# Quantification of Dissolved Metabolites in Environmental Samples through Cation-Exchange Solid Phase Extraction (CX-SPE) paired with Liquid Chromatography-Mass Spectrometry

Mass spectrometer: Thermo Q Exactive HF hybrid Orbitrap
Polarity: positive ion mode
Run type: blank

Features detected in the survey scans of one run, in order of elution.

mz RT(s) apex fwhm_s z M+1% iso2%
335.945 572 1.7e4 9 - - -
198.149 572 1.7e4 8 - - -
505.221 572 1.7e4 12 - - -
421.173 573 2.0e4 16 - - -
232.062 574 1.9e4 15 - - -
109.102 574 1.7e4 29 - - -
170.118 575 1.9e4 23 - - -
237.076 576 1.9e4 4 - - -
153.066 576 1.7e4 16 - - -
121.029 577 2.1e4 168 - - -
194.129 577 1.7e4 11 - - -
275.278 578 2.3e4 41 - - -
346.982 578 2.0e4 14 - - -
166.065 578 1.8e4 25 - - -
115.123 578 1.7e4 11 - - -
384.221 579 2.3e4 106 - - -
475.143 579 1.8e4 10 - - -
150.128 579 1.7e4 12 - - -
152.071 580 1.5e4 11 - - -
143.154 580 1.3e4 7 - - -
103.051 581 2.3e4 14 - - -
106.087 582 8.7e4 567 - - -
106.053 582 5.3e4 8 - - -
254.139 582 4.2e4 16 - - -
292.015 582 2.7e4 98 - - -
442.274 582 2.2e4 136 - - -
158.092 583 2.8e4 15 - - -
133.063 583 2.2e4 7 - - -
164.082 583 2.1e4 5 - - -
88.088 583 1.8e4 9 - - -
351.938 583 1.8e4 11 - - -
198.185 583 1.8e4 8 - - -
229.072 583 1.7e4 6 - - -
140.986 583 1.6e4 5 - - -
205.109 583 1.5e4 7 - - -
226.108 583 1.4e4 9 - - -
193.109 584 2.4e4 10 - - -
180.102 584 1.6e4 24 - - -
490.710 584 1.3e4 9 - - -
105.045 585 9.6e4 10 - - -
178.986 585 5.3e4 161 - - -
288.290 585 2.7e4 116 - - -
220.119 585 1.9e4 9 - - -
466.991 585 1.9e4 7 - - -
172.109 585 1.7e4 9 - - -
164.107 585 1.3e4 8 - - -
191.129 585 1.3e4 9 - - -
315.158 586 2.4e4 7 - - -
177.113 586 2.3e4 19 - - -
149.060 586 1.6e4 15 - - -
133.064 587 2.7e4 15 - - -
106.053 588 4.8e4 5 - - -
269.035 588 1.8e4 40 - - -
368.601 588 1.6e4 9 - - -
152.029 589 6.2e4 12 - - -
385.099 589 4.5e4 14 - - -
254.064 589 2.2e4 24 - - -
67.030 589 1.9e4 13 - - -
251.223 589 1.8e4 46 - - -
97.065 589 1.7e4 13 - - -
174.011 590 6.2e4 12 - - -
129.041 591 3.4e4 13 - - -
70.041 591 3.1e4 17 - - -
108.045 591 2.4e4 8 - - -
122.060 591 2.0e4 54 - - -
68.050 591 1.9e4 13 - - -
96.056 592 8.7e4 18 - - -
136.022 592 5.7e4 36 - - -
120.056 592 5.6e4 12 - - -
97.051 592 2.6e4 15 - - -
85.051 592 2.5e4 20 - - -
144.081 592 2.3e4 28 - - -
106.066 592 2.2e4 17 - - -
98.097 592 2.0e4 31 - - -
315.301 592 1.3e4 5 - - -
106.053 593 5.6e4 11 - - -
211.294 593 2.3e4 41 - - -
134.097 593 2.1e4 8 - - -
215.103 593 2.0e4 7 - - -
212.901 593 1.9e4 35 - - -
140.144 593 1.8e4 28 - - -
132.056 593 1.5e4 9 - - -
148.112 594 2.2e4 24 - - -
314.018 595 3.3e4 82 - - -
142.123 595 2.1e4 50 - - -
115.123 595 1.7e4 13 - - -
138.055 595 1.6e4 13 - - -
82.014 595 1.5e4 20 - - -
136.076 595 1.5e4 28 - - -
194.129 595 1.4e4 15 - - -
124.041 595 2.6e4 32 - - -
578.274 595 1.9e4 11 - - -
105.045 596 8.6e4 4 - - -
135.067 596 2.0e4 17 - - -
232.062 596 1.7e4 12 - - -
151.062 596 1.7e4 8 - - -
135.055 596 1.6e4 12 - - -
152.071 596 1.3e4 6 - - -
120.081 597 2.5e4 28 - - -
369.102 597 1.9e4 8 - - -
160.097 598 6.6e4 342 - - -
335.945 598 2.8e4 99 - - -
238.144 598 2.3e4 6 - - -
150.128 598 1.9e4 27 - - -
421.049 598 1.6e4 20 - - -
156.138 598 1.5e4 10 - - -
217.107 598 1.4e4 12 - - -
456.027 599 7.3e4 170 - - -
539.227 599 6.0e4 117 - - -
144.113 599 2.1e4 9 - - -
504.125 599 2.1e4 9 - - -
198.185 599 1.7e4 7 - - -
195.088 599 1.5e4 7 - - -
398.125 599 1.5e4 8 - - -
105.045 600 8.8e4 11 - - -
126.078 600 3.5e4 65 - - -
141.983 600 3.1e4 100 - - -
474.145 600 2.3e4 24 - - -
180.160 600 2.2e4 228 - - -
475.705 600 2.1e4 14 - - -
466.991 600 2.0e4 35 - - -
210.113 600 2.0e4 29 - - -
186.222 600 1.7e4 15 - - -
67.030 600 1.5e4 22 - - -
722.510 601 2.4e4 81 - - -
124.041 601 2.3e4 31 - - -
108.081 601 2.2e4 12 - - -
209.154 601 2.2e4 23 - - -
193.108 601 1.9e4 9 - - -
219.983 601 1.4e4 8 - - -
144.102 602 9.5e4 257 - - -
139.988 602 7.1e4 181 - - -
349.994 602 2.6e4 75 - - -
165.991 602 2.6e4 69 - - -
445.667 602 2.2e4 17 - - -
98.985 602 2.0e4 39 - - -
335.158 602 1.9e4 52 - - -
103.051 602 1.4e4 10 - - -
141.077 602 1.4e4 9 - - -
208.934 602 1.4e4 8 - - -
128.107 603 3.1e4 133 - - -
134.118 603 1.9e4 117 - - -
162.113 603 1.6e4 25 - - -
157.134 603 1.5e4 26 - - -
144.043 603 1.5e4 6 - - -
123.067 604 2.1e4 7 - - -
315.301 604 1.8e4 12 - - -
169.108 604 1.7e4 5 - - -
176.140 604 1.7e4 8 - - -
164.093 604 1.6e4 9 - - -
561.083 604 1.6e4 6 - - -
161.092 605 2.1e4 16 - - -
86.097 605 2.0e4 21 - - -
207.124 605 1.5e4 7 - - -
158.097 605 1.4e4 13 - - -
68.050 606 1.9e4 40 - - -
89.060 607 1.3e4 10 - - -
207.018 608 9.0e4 181 - - -
226.122 608 8.1e4 133 - - -
370.963 608 3.2e4 170 - - -
133.063 608 1.9e4 8 - - -
104.107 608 1.8e4 45 - - -
180.102 608 1.6e4 54 - - -
540.231 608 1.6e4 10 - - -
126.086 608 1.5e4 6 - - -
291.069 609 1.6e4 12 - - -
165.068 609 1.6e4 8 - - -
368.601 609 1.4e4 14 - - -
61.042 609 1.4e4 15 - - -
237.076 610 2.2e4 47 - - -
204.125 610 1.6e4 8 - - -
227.139 610 1.5e4 9 - - -
185.129 610 1.4e4 7 - - -
236.149 611 2.8e4 14 - - -
224.100 611 2.1e4 124 - - -
181.097 611 1.4e4 9 - - -
131.126 611 1.3e4 6 - - -
132.102 612 7.6e4 295 - - -
170.118 612 2.1e4 84 - - -
180.982 612 2.0e4 166 - - -
169.002 612 1.9e4 24 - - -
133.064 613 2.9e4 13 - - -
187.144 613 2.6e4 35 - - -
148.097 613 1.9e4 127 - - -
108.081 613 1.9e4 10 - - -
232.062 613 1.7e4 7 - - -
82.014 613 1.4e4 11 - - -
452.321 613 1.3e4 6 - - -
106.053 614 4.8e4 10 - - -
209.013 614 3.3e4 137 - - -
352.047 614 2.8e4 95 - - -
175.108 614 2.3e4 57 - - -
302.305 614 2.2e4 55 - - -
105.045 615 8.3e4 7 - - -
194.997 615 2.6e4 171 - - -
154.087 615 1.7e4 10 - - -
251.978 615 1.5e4 12 - - -
114.055 615 1.4e4 11 - - -
148.112 615 2.0e4 176 - - -
227.153 615 1.8e4 12 - - -
